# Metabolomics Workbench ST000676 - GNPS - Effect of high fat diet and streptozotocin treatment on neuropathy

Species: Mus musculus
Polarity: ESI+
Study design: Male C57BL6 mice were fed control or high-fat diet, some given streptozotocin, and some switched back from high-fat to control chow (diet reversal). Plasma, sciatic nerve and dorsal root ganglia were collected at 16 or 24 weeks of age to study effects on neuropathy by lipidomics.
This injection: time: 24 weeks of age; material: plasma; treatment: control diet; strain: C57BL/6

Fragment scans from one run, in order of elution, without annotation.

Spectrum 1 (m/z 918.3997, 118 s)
510.3577 15
521.1313 2
532.3376 4
594.1694 5
638.1586 54
656.1772 6
753.4536 2
918.4031 100

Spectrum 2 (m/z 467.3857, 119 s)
59.0621 21
256.2421 2
301.1389 1
327.9664 1
337.2197 1
409.1806 3
432.3482 2
450.3559 1
450.3807 3
467.3838 100

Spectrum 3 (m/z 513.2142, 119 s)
104.1062 4
184.0731 14
185.0753 7
186.0766 10
187.0813 4
457.1518 100
495.3510 11
513.2128 35

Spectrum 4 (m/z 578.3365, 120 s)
88.1119 21
104.1096 2
184.0730 9
205.0849 4
393.0919 3
435.1594 5
435.1762 2
520.3398 66
520.3864 2
529.3209 3
533.2974 6
548.3073 4
569.9431 3
578.3364 100

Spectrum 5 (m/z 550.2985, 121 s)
119.0856 15
120.0890 7
133.0639 3
184.0735 6
264.1309 3
398.2074 4
399.2094 5
413.1867 4
532.2792 4
532.3683 5
533.2814 100
550.3017 40

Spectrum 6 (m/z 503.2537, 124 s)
83.0482 1
88.1131 2
171.1165 4
227.0463 5
257.0563 6
283.1124 5
313.1161 26
369.1805 3
435.1674 2
447.1931 43
447.2404 2
462.2634 2
503.2574 100

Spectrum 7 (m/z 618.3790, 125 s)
88.1129 35
531.2762 4
618.3791 100

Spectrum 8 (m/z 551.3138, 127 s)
119.0848 15
120.0889 10
265.1338 3
400.2101 4
533.2833 4
534.2850 100
551.3127 26

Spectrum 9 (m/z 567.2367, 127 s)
59.0623 12
104.1110 2
377.0875 1
447.2794 8
507.2558 3
507.3048 1
508.2653 1
526.2162 1
526.2438 5
526.2703 3
567.2428 100

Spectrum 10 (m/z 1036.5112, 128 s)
397.1982 7
531.2751 100
548.3007 50
1036.5126 43

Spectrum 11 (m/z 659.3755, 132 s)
87.0558 3
129.1014 32
476.3390 5
532.2698 3
546.3705 3
547.3439 3
559.1829 3
599.3032 8
600.3306 6
617.1617 4
618.1853 42
639.1602 6
642.4573 3
659.3750 100

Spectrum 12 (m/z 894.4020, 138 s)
521.1399 2
594.1684 7
616.1777 5
638.1606 66
656.1653 11
894.4014 100

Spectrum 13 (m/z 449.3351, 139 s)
59.0624 100
391.3610 9
391.3689 18

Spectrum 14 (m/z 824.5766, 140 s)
465.2348 13
487.2789 10
546.3511 66
568.3376 7
824.5787 100

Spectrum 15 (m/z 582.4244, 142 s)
184.0731 11
506.3617 10
524.3717 100
582.4250 14

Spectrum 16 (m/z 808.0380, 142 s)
487.2797 17
546.3536 100
808.0349 32

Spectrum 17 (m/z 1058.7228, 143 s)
524.3708 15
546.3521 7
1047.7368 67
1048.7303 3
1058.7229 100

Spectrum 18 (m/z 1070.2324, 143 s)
487.2795 22
488.2881 6
546.3546 100
547.3581 39
1070.2217 99

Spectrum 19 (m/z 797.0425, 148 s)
184.0727 4
487.2808 13
506.3629 4
524.3719 72
546.3540 100
797.0434 19

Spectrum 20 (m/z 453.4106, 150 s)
89.0598 16
90.0630 3
133.0859 24
134.0882 8
177.1108 6
178.1143 3
195.1213 3
239.1487 100
240.1524 67
409.2673 4
436.3733 72

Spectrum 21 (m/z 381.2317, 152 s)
102.1277 8
103.1310 4
321.2113 100
381.2354 16

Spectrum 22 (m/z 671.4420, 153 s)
301.1415 13
393.2994 100
525.1860 3
581.2370 4
611.3290 41
616.1741 6
637.3069 4
671.4451 43

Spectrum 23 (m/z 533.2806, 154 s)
119.0843 22
120.0887 13
133.0636 3
134.0672 2
235.1421 2
263.1306 2
264.1269 2
265.1292 2
398.2010 2
399.2105 3
413.1855 2
473.2203 2
473.2839 2
533.2784 100

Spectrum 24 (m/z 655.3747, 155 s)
525.1803 4
526.1846 9
581.2427 10
582.2464 30
637.3076 5
638.3087 100

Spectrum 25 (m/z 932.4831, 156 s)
581.2423 10
637.3054 100
654.3321 52
932.4797 15

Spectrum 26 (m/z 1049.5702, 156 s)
413.2665 46
413.3225 21
659.2883 38
1049.5691 100

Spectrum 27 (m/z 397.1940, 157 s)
83.0494 4
119.0282 5
119.0848 52
133.0627 4
135.0815 6
149.0948 4
155.0327 4
173.0373 6
207.1012 6
263.1257 28
285.1610 7
296.1981 4
315.2238 17
397.1969 100

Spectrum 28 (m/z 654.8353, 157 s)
337.0222 5
393.0861 5
525.1808 16
581.2437 55
582.2471 15
637.3063 100
638.3105 53

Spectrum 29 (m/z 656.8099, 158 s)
525.1804 5
526.1873 3
527.1846 7
581.2432 22
582.2496 8
583.2484 35
637.3054 68
638.3065 4
639.3121 100
640.3173 15
654.3343 9
656.8113 20

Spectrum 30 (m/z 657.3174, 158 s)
527.1835 3
528.1932 5
581.2410 6
582.2453 5
583.2424 12
584.2516 28
616.1719 11
637.3029 18
638.3099 15
639.3143 5
640.3140 100

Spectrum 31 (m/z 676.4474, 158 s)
184.0724 4
616.1777 100
676.4480 25

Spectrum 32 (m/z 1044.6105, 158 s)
391.2819 9
391.3409 3
408.3687 7
581.2432 8
637.3061 100
654.3334 51
1044.6097 32

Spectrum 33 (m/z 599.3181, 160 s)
69.0462 8
119.0852 18
179.1098 15
219.1722 70
397.2008 11
413.2664 10
457.1431 10
470.2419 23
526.1824 9
526.2731 9
531.2760 100
582.2583 9
582.3819 9
599.3179 40

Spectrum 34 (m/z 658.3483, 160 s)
529.1933 4
583.2464 4
584.2463 9
585.2558 18
617.1775 20
637.3044 4
638.3113 9
639.3135 7
640.3157 8
641.3150 100
658.3384 32

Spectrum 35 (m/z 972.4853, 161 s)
581.2415 13
637.3043 100
638.3097 9
654.3323 44
972.4815 34

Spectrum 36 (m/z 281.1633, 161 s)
121.0268 4
122.0302 3
149.0229 55
150.0246 95
151.0279 100
206.0875 8
207.0923 17
281.1668 20

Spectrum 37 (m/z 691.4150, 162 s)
301.1422 29
413.2669 100
691.4252 36

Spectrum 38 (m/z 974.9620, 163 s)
581.2410 5
637.3056 74
638.3082 9
654.3333 20
659.2902 59
660.2908 6
974.9620 100

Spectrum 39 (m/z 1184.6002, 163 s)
397.2013 5
531.2763 100
548.3014 11
637.3063 15
654.3358 7
1184.6079 63

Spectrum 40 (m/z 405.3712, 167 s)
59.0617 32
99.0441 2
121.0651 2
300.9809 3
301.1325 8
301.1469 12
322.2159 3
345.2202 2
364.1753 5
364.3071 3
370.2761 6
388.1714 5
388.1898 3
405.3662 100

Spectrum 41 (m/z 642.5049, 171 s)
133.0862 22
177.1181 8
221.1375 10
299.2928 6
364.3328 8
415.2540 16
479.2425 12
479.2666 18
501.2972 33
522.3820 19
560.3746 76
582.3581 10
625.2783 13
625.4868 100

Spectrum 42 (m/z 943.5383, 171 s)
413.2691 13
553.2570 100
943.5356 51

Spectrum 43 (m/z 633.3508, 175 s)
59.0613 3
102.1279 5
103.0844 6
498.1510 16
555.1531 4
556.1627 4
557.1572 4
560.1330 4
571.1839 21
615.1512 4
615.1759 5
616.1772 98
633.3488 100

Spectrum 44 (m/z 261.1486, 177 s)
59.0661 28
81.0679 15
98.9762 100
99.9779 47
139.9997 10
158.9979 31
160.0025 10
201.0518 17
220.1090 18
226.1533 18
226.1862 24
244.1181 28
244.1248 13
244.1453 13

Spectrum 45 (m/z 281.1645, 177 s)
121.0285 4
149.0225 55
150.0251 93
151.0277 100
205.0798 3
206.0910 8
207.0898 18
281.1651 26

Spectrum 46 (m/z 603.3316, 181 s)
59.0625 4
184.0697 1
229.0042 2
325.2745 1
379.1171 1
435.1690 11
521.2409 1
545.2897 1
585.4241 1
586.4380 1
603.3351 100

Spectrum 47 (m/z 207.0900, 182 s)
81.0668 24
92.0569 19
124.0808 29
147.0016 24
149.1036 24
150.0210 28
151.0245 24
151.0444 41
165.1122 25
165.9720 60
189.0904 100
189.1265 55
190.0817 36
191.0003 27

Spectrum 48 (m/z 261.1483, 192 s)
59.0637 4
98.9743 100
99.9813 6
158.9911 7
159.0293 15
159.9937 44
226.1813 39
244.1998 36
261.1520 56

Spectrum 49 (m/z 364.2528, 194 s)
253.2490 4
254.2534 4
255.2555 8
323.2239 100
327.2884 5
328.2939 4
329.2942 67
341.2320 5
347.3055 41

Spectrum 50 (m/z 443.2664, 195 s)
309.2077 45
323.2244 72
341.2342 3
383.2498 29
443.2599 100

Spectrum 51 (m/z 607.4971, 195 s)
165.0875 4
301.1396 85
323.2262 87
329.2387 49
341.2409 6
431.3877 13
607.4944 100

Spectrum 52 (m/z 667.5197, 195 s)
301.1323 1
309.2084 16
323.2239 15
327.2206 1
329.2517 1
341.2352 1
353.2280 1
383.2473 5
607.4962 16
649.4884 1
649.5215 1
667.5165 100

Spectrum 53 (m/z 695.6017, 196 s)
350.3035 4
351.3074 100
580.5392 24
635.5052 3
695.5973 32

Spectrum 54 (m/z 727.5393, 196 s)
309.2084 10
323.2240 5
383.2473 8
443.2664 23
607.4932 5
667.5178 100
727.5338 20

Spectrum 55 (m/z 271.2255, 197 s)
57.0719 33
67.0554 20
102.0913 18
127.0856 20
128.0319 26
175.1059 16
187.1448 100
193.1590 17
217.1963 51
226.9915 31
229.1208 18
229.1550 41
235.2067 23
254.1397 51

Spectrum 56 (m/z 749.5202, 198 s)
367.2718 2
367.2903 2
391.2128 4
405.2189 2
437.2658 2
443.2578 8
465.2526 20
615.4673 11
629.4824 12
689.4999 68
749.5187 100

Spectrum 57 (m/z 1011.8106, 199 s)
367.2855 6
574.3915 7
667.3760 7
667.5218 100
727.2657 5
727.3756 9
727.4408 5
727.4598 5
727.5201 19
733.4545 6
876.3637 5
951.6297 77
951.7068 16
955.5268 9

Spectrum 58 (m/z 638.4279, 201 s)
59.0619 14
297.1198 2
301.1479 2
353.1870 2
354.1931 10
360.2051 2
526.2241 5
578.1957 4
581.2819 3
582.2802 20
603.4445 2
621.3113 3
621.3262 2
638.4289 100

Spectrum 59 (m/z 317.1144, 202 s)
59.0621 3
121.1042 3
128.9547 7
210.9935 4
233.1929 3
240.1191 4
256.9702 19
258.2484 8
264.2386 11
274.0703 5
282.2484 16
299.1644 4
300.1759 4
317.1161 100

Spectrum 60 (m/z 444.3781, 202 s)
59.0631 23
185.1104 6
310.2097 4
323.2016 5
323.2223 6
324.2186 5
324.2328 8
384.2425 4
384.2633 6
409.3900 5
427.2270 5
427.3125 5
427.3819 4
444.3812 100
